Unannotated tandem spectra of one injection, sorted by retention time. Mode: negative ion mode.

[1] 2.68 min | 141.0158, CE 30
73.2491 (25)
87.6814 (23)
112.1947 (25)
114.0085 (28)
141.0195 (100)

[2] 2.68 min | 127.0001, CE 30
80.5545 (94)
81.6317 (83)
113.6817 (100)

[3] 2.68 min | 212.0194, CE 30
92.0493 (29)
136.0426 (20)
141.0003 (30)
146.0965 (54)
148.1122 (100)
156.0115 (23)

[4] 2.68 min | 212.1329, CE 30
92.0494 (30)
134.0270 (7)
136.0426 (27)
141.0003 (28)
146.0965 (46)
148.1122 (100)
156.0114 (21)
212.1349 (6)

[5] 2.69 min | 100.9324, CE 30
99.9246 (82)
100.9323 (100)
100.9664 (2)

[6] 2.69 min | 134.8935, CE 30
99.9246 (3)
134.8936 (100)

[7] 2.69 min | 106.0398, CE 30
91.4286 (3)
106.0398 (100)

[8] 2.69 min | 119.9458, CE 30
84.0094 (100)

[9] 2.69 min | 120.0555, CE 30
81.8944 (5)
89.0783 (5)
120.0554 (100)

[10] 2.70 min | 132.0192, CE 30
77.0133 (100)
91.0291 (49)
132.0196 (31)

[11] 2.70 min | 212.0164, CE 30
92.0493 (27)
134.0267 (6)
136.0427 (22)
141.0004 (30)
146.0965 (43)
148.1121 (100)
156.0114 (21)

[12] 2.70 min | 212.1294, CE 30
92.0492 (30)
134.0271 (5)
136.0428 (22)
141.0004 (31)
146.0965 (48)
148.1122 (100)
156.0113 (20)

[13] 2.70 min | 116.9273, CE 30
90.0081 (1)
99.9246 (23)
116.9272 (100)

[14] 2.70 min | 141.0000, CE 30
84.0431 (82)
114.0084 (100)
127.9769 (88)
136.1205 (85)

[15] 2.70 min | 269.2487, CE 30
94.9237 (1)
219.3572 (3)
269.2485 (100)

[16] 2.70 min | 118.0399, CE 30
91.0290 (57)
100.9249 (60)
118.0389 (100)

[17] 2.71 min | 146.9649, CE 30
72.2794 (85)
88.4981 (100)
91.1852 (98)

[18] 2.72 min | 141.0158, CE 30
71.9188 (24)
86.9758 (28)
129.9532 (26)
141.0190 (100)

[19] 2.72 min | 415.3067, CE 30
70.7771 (33)
102.4687 (31)
106.4161 (36)
157.8058 (42)
177.7117 (45)
219.5143 (100)

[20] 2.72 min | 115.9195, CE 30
89.0131 (43)
99.9247 (17)
115.9196 (100)

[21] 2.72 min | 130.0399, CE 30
89.0133 (48)
101.5063 (11)
130.0399 (100)

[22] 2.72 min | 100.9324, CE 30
99.9246 (80)
100.9323 (100)
100.9665 (1)

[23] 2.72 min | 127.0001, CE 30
71.0830 (71)
76.0105 (71)
78.9017 (96)
78.9567 (78)
79.0443 (73)
79.1029 (84)
95.0587 (82)
98.0536 (84)
112.9671 (85)
114.9346 (72)
115.1065 (96)
115.1160 (70)
120.9686 (95)
123.0516 (100)

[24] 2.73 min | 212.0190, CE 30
92.0493 (29)
134.0270 (6)
136.0426 (22)
141.0004 (30)
146.0965 (47)
148.1121 (100)
156.0115 (22)

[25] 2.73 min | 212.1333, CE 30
92.0493 (31)
136.0427 (23)
141.0004 (31)
146.0965 (46)
148.1122 (100)
156.0114 (23)

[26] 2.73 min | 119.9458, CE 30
71.6345 (91)
89.7953 (100)
90.5981 (93)
95.3150 (96)
108.6734 (81)

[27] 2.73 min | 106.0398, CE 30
79.0287 (3)
106.0399 (100)

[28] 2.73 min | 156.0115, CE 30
78.9720 (2)
91.0273 (1)
92.0493 (38)
101.9504 (1)
129.0446 (3)
156.0115 (100)

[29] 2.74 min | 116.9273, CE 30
90.0083 (2)
99.9246 (23)
116.9273 (100)

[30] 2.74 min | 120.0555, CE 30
98.6601 (6)
120.0554 (100)

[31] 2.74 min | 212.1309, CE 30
92.0493 (31)
134.0269 (6)
136.0428 (20)
141.0003 (30)
146.0965 (48)
148.1121 (100)
156.0113 (22)

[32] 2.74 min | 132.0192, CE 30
77.0131 (100)
91.0293 (44)
111.1195 (30)

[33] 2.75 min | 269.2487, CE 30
216.6646 (1)
269.2486 (100)

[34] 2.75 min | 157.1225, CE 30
98.9379 (31)
113.9251 (100)
114.9328 (6)
130.0401 (4)
157.1224 (84)

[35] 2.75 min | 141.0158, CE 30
81.7380 (21)
124.1448 (21)
124.3783 (20)
141.0197 (100)

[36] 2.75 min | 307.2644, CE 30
76.8141 (1)
307.2644 (100)

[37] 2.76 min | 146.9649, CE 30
76.8546 (100)
141.0630 (92)

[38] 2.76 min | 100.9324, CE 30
75.8754 (1)
100.9323 (100)

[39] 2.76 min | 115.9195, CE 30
89.0131 (54)
99.9245 (11)
115.9196 (100)

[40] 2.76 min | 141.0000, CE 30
80.6951 (76)
114.0089 (100)

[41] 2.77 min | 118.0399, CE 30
91.0290 (48)
92.0052 (12)
100.9249 (68)
118.0399 (100)

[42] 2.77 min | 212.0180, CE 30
92.0493 (29)
134.0271 (6)
136.0425 (21)
141.0006 (29)
146.0965 (46)
148.1122 (100)
156.0115 (22)

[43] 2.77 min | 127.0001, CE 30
83.9977 (91)
103.5483 (100)

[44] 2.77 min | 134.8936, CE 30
74.3284 (1)
134.8936 (100)

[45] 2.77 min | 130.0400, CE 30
71.8166 (12)
89.0133 (20)
114.2575 (12)
130.0400 (100)

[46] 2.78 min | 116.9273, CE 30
90.0086 (1)
99.9246 (24)
116.9272 (100)

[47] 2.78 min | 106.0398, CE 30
73.6599 (2)
106.0399 (100)

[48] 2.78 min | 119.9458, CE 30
88.6207 (97)
88.6270 (100)
107.1902 (100)
112.2067 (95)

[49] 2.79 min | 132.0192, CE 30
77.0132 (100)
91.0290 (85)
118.8541 (63)

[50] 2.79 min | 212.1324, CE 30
92.0493 (32)
134.0270 (6)
136.0425 (20)
141.0004 (27)
146.0965 (42)
148.1122 (100)
156.0117 (20)

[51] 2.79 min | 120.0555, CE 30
73.2887 (5)
74.7606 (6)
75.1422 (6)
84.8069 (6)
105.6084 (6)
120.0556 (100)

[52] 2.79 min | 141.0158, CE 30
107.8603 (27)
114.0083 (30)
141.0195 (100)

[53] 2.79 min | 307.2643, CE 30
118.0886 (1)
118.9680 (1)
213.9283 (5)
224.9335 (2)
307.2643 (100)

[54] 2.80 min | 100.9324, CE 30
89.9909 (1)
100.9323 (100)

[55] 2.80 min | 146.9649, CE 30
89.7966 (100)
140.0966 (100)

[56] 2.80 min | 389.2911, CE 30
220.7783 (100)
224.9332 (94)
290.8578 (87)
306.0558 (89)
380.1091 (93)

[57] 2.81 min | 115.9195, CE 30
89.0132 (35)
93.9192 (9)
99.9241 (12)
115.9197 (100)

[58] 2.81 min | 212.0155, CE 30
92.0494 (28)
134.0268 (6)
136.0429 (21)
141.0005 (28)
146.0966 (49)
148.1122 (100)
156.0116 (19)
212.0119 (7)

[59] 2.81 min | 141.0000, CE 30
114.0087 (100)
135.1180 (90)

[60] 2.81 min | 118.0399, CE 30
91.0287 (45)
100.9249 (63)
118.0400 (100)

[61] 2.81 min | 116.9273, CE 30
90.0085 (1)
99.9246 (23)
116.9272 (100)

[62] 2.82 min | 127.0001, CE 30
82.1148 (91)
91.6401 (96)
113.6669 (100)

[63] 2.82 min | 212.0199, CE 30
92.0493 (30)
136.0426 (22)
141.0004 (29)
146.0965 (50)
148.1122 (100)
156.0115 (23)

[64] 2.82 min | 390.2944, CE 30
103.6710 (63)
106.4807 (70)
119.9458 (95)
143.9920 (72)
220.7647 (100)
227.4634 (70)
242.4860 (73)

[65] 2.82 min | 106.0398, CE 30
72.9731 (2)
75.0944 (3)
75.9787 (2)
79.0288 (3)
82.0625 (2)
98.0545 (2)
106.0399 (100)

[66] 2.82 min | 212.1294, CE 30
92.0494 (25)
136.0426 (17)
141.0005 (29)
146.0965 (44)
148.1122 (100)
156.0114 (20)

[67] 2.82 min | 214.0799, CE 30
92.0493 (28)
136.0219 (5)
138.0378 (17)
142.9958 (28)
146.0966 (46)
148.1124 (100)
150.1192 (9)
158.0069 (19)

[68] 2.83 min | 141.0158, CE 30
125.8328 (37)
126.8437 (37)
141.0195 (100)

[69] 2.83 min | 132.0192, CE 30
77.0131 (100)
91.0288 (44)
125.0451 (26)

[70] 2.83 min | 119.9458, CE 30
72.7942 (69)
79.0287 (100)
117.5407 (71)

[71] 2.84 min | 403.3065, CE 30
100.9141 (64)
220.7037 (100)
220.7259 (85)

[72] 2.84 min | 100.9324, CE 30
97.0673 (1)
100.9323 (100)

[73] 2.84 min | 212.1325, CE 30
92.0494 (28)
134.0269 (6)
136.0426 (23)
141.0005 (32)
146.0966 (44)
148.1122 (100)
156.0116 (20)

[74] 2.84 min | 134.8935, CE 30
91.9526 (2)
99.9247 (2)
134.8935 (100)

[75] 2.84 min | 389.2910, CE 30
169.0134 (67)
199.8389 (65)
217.7513 (100)
251.1857 (61)

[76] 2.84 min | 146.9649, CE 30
73.9707 (98)
126.5084 (100)

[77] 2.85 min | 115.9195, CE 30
89.0132 (40)
99.9244 (31)
115.9196 (100)

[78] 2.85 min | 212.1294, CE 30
92.0494 (32)
136.0425 (24)
141.0005 (32)
146.0966 (45)
148.1122 (100)
156.0114 (21)

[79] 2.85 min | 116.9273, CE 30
90.0083 (1)
99.9246 (22)
116.9272 (100)

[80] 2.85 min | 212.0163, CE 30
92.0493 (31)
136.0427 (22)
141.0006 (29)
146.0966 (44)
148.1122 (100)
156.0117 (20)

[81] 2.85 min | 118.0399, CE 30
83.9564 (12)
91.0290 (19)
100.9246 (52)
118.0393 (100)

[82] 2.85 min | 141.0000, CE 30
72.4477 (100)
136.2021 (87)
136.6391 (89)

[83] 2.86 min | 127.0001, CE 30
76.2582 (100)
104.4388 (97)

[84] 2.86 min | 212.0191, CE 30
92.0493 (28)
134.0267 (5)
136.0426 (18)
141.0005 (28)
146.0965 (42)
148.1122 (100)
156.0115 (19)

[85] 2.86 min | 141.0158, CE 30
114.0093 (96)
139.2076 (100)

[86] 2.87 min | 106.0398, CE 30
90.0084 (3)
106.0399 (100)

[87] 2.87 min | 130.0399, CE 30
80.5312 (10)
89.0129 (46)
130.0401 (100)

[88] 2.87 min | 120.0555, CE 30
79.0289 (9)
80.5447 (6)
120.0555 (100)

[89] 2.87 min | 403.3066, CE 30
78.0185 (42)
177.7899 (46)
196.9888 (46)
242.9870 (46)
370.8401 (50)
376.6654 (45)
403.3100 (100)

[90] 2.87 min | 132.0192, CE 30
73.3102 (79)
81.3693 (87)
101.4474 (85)
126.8097 (100)

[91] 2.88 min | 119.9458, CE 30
73.7389 (100)
94.7958 (97)
114.2721 (92)

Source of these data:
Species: Homo sapiens
Mass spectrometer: Thermo Q Exactive HF hybrid Orbitrap
Preparation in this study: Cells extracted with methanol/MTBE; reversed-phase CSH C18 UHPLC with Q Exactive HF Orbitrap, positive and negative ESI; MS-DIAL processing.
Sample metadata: time: 12 days; mass range: lowmz; method: reversed phase C18, negative mode; genotype: HADHA mutant; treatment: fatty acid supplementation; material: iPSC-derived cardiomyocytes
Project: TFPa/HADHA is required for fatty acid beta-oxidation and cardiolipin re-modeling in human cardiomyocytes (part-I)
